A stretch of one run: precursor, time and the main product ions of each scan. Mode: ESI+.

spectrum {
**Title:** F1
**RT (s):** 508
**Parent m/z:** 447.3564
mass,Intensity %
126.051,7
136.069,1
138.130,2
184.830,2
199.074,1
207.889,1
246.181,1
254.815,1
266.259,1
279.150,1
302.246,1
316.260,2
321.245,1
322.307,12
323.246,1
323.316,3
324.314,2
326.341,1
344.247,1
344.294,11
345.295,4
347.886,1
352.977,1
361.201,1
374.299,1
379.278,1
389.349,15
389.420,1
390.354,9
391.880,1
401.335,1
427.226,1
444.348,5
444.850,11
445.349,4
447.357,100
}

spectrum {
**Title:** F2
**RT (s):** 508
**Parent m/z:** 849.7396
mass,Intensity %
322.311,100
323.312,24
324.318,4
425.375,33
426.378,13
447.351,4
849.748,14
}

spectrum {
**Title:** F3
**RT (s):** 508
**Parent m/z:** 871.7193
mass,Intensity %
126.057,5
162.004,6
239.015,5
322.304,16
323.310,8
323.348,4
340.963,7
344.298,39
345.297,5
389.349,9
389.380,5
390.354,10
391.359,5
392.658,5
396.248,4
419.353,6
446.677,4
447.308,14
447.358,100
447.855,4
448.362,24
449.213,5
449.365,9
463.307,9
508.327,4
557.258,5
558.274,5
566.395,5
657.016,5
701.950,5
706.912,4
805.406,5
844.226,8
869.225,8
869.717,9
871.727,79
}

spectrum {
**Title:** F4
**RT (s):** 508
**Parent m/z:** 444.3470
mass,Intensity %
126.050,31
132.027,5
232.170,13
260.190,5
260.935,6
287.153,6
293.189,5
301.153,4
305.133,10
321.067,11
322.311,38
323.320,14
344.291,58
345.937,8
347.304,6
360.273,7
383.847,6
389.350,100
389.382,24
390.346,17
403.278,6
405.238,6
419.363,6
420.331,7
425.411,7
438.848,11
444.348,97
}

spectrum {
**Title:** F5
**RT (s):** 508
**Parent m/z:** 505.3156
mass,Intensity %
99.977,10
126.055,13
192.142,8
217.986,10
296.202,5
313.172,6
322.295,4
323.309,14
344.290,35
345.293,8
346.313,6
356.997,11
389.344,44
415.844,6
417.842,9
424.317,5
425.689,7
426.279,8
435.340,4
447.277,11
447.353,100
448.362,39
449.385,6
459.347,6
463.321,9
464.323,9
487.333,5
496.898,7
505.319,9
}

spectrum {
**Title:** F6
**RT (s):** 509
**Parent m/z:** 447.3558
mass,Intensity %
110.105,2
125.027,2
126.051,12
227.040,2
278.947,1
313.012,2
322.312,3
323.315,5
324.322,2
325.032,1
336.257,1
344.245,1
344.293,11
345.298,2
346.303,2
361.257,1
370.262,1
389.354,30
389.980,1
390.347,8
391.219,1
392.287,2
394.741,1
419.317,1
439.532,1
444.847,3
445.349,4
445.659,1
447.356,100
}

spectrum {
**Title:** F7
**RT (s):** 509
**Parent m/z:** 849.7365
mass,Intensity %
126.054,8
150.052,9
228.135,9
241.005,11
242.186,7
250.055,9
250.803,9
322.255,9
322.310,100
323.315,53
324.342,16
337.237,9
357.059,8
358.808,8
389.372,8
391.351,8
392.836,8
425.373,90
426.378,20
431.078,8
447.355,52
448.360,13
456.679,8
463.312,7
481.307,13
500.286,7
545.975,8
562.281,10
675.195,12
688.346,9
750.647,12
763.368,10
790.078,8
808.003,20
809.005,19
849.733,57
}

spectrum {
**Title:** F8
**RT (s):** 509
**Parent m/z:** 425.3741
mass,Intensity %
322.311,100
323.314,19
324.317,2
425.374,28
}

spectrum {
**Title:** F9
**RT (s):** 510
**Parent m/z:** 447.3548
mass,Intensity %
115.021,3
126.049,6
132.986,3
193.081,3
218.150,2
283.222,2
285.140,3
295.882,3
301.134,2
305.989,2
312.953,2
320.914,2
322.311,12
330.285,2
340.990,4
344.245,3
344.294,13
345.300,11
361.858,2
363.803,2
373.153,2
389.355,36
390.347,3
393.209,2
403.920,2
404.885,3
411.166,2
414.114,2
444.849,2
447.356,100
}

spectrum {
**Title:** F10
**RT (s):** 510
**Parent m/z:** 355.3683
mass,Intensity %
89.107,2
102.048,5
117.072,4
169.051,3
181.055,3
209.115,4
230.142,3
236.150,4
239.139,3
275.151,3
296.289,6
310.305,2
312.943,4
313.289,3
315.127,3
322.272,5
324.327,91
325.328,14
326.332,4
334.091,2
338.354,11
339.101,3
353.280,3
353.391,2
355.369,100
}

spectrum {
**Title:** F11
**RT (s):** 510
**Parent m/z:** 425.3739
mass,Intensity %
322.311,100
323.313,19
324.315,2
425.374,27
}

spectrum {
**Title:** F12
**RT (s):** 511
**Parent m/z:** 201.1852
mass,Intensity %
82.946,4
84.096,14
103.073,5
128.101,7
145.132,13
155.974,5
158.982,6
159.137,6
159.966,5
170.101,11
185.031,8
201.186,100
}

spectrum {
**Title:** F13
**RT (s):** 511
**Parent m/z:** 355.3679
mass,Intensity %
90.100,3
102.046,3
103.076,3
138.909,3
140.908,2
149.016,3
184.834,2
191.908,3
203.000,3
235.175,3
237.225,3
262.866,2
288.163,3
289.158,2
296.065,2
298.164,3
324.327,100
325.332,17
329.262,3
338.342,18
339.336,2
353.278,2
355.368,75
}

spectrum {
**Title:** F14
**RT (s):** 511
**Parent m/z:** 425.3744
mass,Intensity %
322.311,100
323.314,19
324.319,3
425.374,31
}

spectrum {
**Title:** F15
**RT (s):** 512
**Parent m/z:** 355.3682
mass,Intensity %
75.027,2
80.947,2
148.085,3
180.912,2
182.918,2
251.194,2
252.234,3
263.946,2
269.263,2
280.291,2
318.157,2
324.119,2
324.326,79
325.330,18
331.215,2
331.307,3
332.309,4
338.342,5
353.281,2
353.350,2
355.369,100
}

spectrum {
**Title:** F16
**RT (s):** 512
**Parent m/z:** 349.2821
mass,Intensity %
123.035,10
209.985,4
222.915,6
237.037,9
239.123,7
260.880,12
264.071,5
265.895,9
271.028,6
287.844,10
294.949,6
304.203,8
329.682,5
329.829,5
347.237,8
349.284,100
}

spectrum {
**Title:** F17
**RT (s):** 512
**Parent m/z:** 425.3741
mass,Intensity %
322.311,100
323.314,19
324.320,3
425.374,36
}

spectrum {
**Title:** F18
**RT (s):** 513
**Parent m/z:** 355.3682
mass,Intensity %
121.095,3
135.994,2
143.115,2
167.182,3
189.017,2
218.903,2
231.199,2
237.118,2
250.840,2
252.795,2
277.086,3
296.292,2
296.926,3
310.308,2
324.098,2
324.155,2
324.327,69
325.321,10
326.335,2
331.301,3
338.340,4
339.341,4
353.158,2
353.240,3
355.371,100
}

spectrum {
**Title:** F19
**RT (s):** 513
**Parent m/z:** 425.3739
mass,Intensity %
322.311,100
323.315,21
324.322,4
425.374,27
}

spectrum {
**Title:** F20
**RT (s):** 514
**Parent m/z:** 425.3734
mass,Intensity %
322.311,100
323.313,20
324.314,2
425.374,30
}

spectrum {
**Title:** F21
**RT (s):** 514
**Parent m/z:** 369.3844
mass,Intensity %
324.327,47
325.328,10
326.326,1
369.384,100
}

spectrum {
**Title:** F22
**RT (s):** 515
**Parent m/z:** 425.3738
mass,Intensity %
322.311,100
323.314,18
425.375,23
}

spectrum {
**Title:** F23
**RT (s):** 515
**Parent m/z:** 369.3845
mass,Intensity %
268.265,1
324.327,47
325.331,8
326.335,1
369.385,100
}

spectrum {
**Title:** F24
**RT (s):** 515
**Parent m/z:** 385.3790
mass,Intensity %
324.326,100
325.332,21
326.335,3
383.399,3
385.378,77
}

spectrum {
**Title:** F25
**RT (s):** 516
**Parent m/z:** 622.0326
mass,Intensity %
80.944,10
138.910,6
161.042,9
173.075,8
190.973,7
204.963,7
212.907,7
214.887,9
231.079,9
243.941,10
245.944,6
248.912,7
309.943,11
344.297,6
345.301,8
371.969,9
373.961,10
389.334,6
417.910,9
421.347,8
436.069,6
447.358,19
448.355,15
448.990,7
469.227,6
478.071,7
486.285,6
505.294,7
522.647,6
539.988,9
557.993,12
587.939,6
589.095,14
591.263,6
598.805,6
622.034,100
}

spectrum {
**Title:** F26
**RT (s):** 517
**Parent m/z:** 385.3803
mass,Intensity %
324.328,100
325.333,13
385.378,56
}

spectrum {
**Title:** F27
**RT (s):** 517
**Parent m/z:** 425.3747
mass,Intensity %
322.311,100
323.315,20
425.373,26
}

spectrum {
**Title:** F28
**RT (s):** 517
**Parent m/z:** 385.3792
mass,Intensity %
324.325,100
325.330,12
383.402,4
385.378,92
}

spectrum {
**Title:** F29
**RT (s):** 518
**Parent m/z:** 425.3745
mass,Intensity %
322.311,100
323.313,22
425.373,27
}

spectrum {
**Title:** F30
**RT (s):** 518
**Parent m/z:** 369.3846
mass,Intensity %
324.326,83
325.330,15
369.384,100
}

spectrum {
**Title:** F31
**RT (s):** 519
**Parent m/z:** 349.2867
mass,Intensity %
82.938,8
131.088,11
181.008,9
216.921,7
228.861,8
288.246,9
291.932,7
306.261,12
330.278,7
331.037,9
347.122,9
347.166,5
349.282,100
}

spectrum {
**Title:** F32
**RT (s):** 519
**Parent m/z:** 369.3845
mass,Intensity %
324.327,89
325.329,18
326.332,3
369.384,100
}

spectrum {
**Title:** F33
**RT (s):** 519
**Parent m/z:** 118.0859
mass,Intensity %
109.524,12
118.085,100
}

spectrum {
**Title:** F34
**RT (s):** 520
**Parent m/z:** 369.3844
mass,Intensity %
324.326,60
325.328,12
326.334,3
369.384,100
}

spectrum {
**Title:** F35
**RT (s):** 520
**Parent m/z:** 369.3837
mass,Intensity %
324.327,85
325.331,16
326.331,3
369.384,100
}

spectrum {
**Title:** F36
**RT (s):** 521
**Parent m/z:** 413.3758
mass,Intensity %
80.948,5
117.993,5
148.038,4
184.990,9
286.832,3
301.133,4
310.311,100
311.316,19
312.315,7
313.327,4
329.199,4
331.214,4
339.048,6
340.112,4
343.923,3
352.043,4
358.905,4
385.903,3
393.204,6
394.335,4
411.101,11
413.373,26
}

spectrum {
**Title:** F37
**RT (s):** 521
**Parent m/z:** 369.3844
mass,Intensity %
322.308,2
324.326,100
325.328,16
326.343,2
369.384,87
}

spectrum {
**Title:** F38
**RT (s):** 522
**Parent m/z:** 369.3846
mass,Intensity %
322.302,3
324.326,87
325.331,17
367.369,2
369.385,100
}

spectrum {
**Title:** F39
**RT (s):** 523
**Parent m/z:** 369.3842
mass,Intensity %
86.096,2
267.273,2
323.342,2
324.326,87
325.329,12
367.362,3
369.383,100
}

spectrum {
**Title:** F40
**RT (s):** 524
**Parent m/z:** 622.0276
mass,Intensity %
225.920,8
227.928,17
240.140,9
244.946,9
245.946,7
249.892,6
270.773,8
270.919,9
273.859,9
274.933,11
287.947,9
290.918,8
293.912,9
301.005,11
309.951,7
312.964,6
351.958,7
371.967,7
393.973,8
413.066,11
413.879,9
433.785,8
441.852,8
455.976,7
481.074,7
538.987,11
539.998,14
541.011,10
546.947,10
551.820,9
565.061,11
599.786,8
601.893,7
608.137,7
616.651,6
622.030,100
}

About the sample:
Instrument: maXis
This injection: run type: standard; method: maXis
Project: Standards and Controls Relating to Belizean Sediment Metabolome Analysis
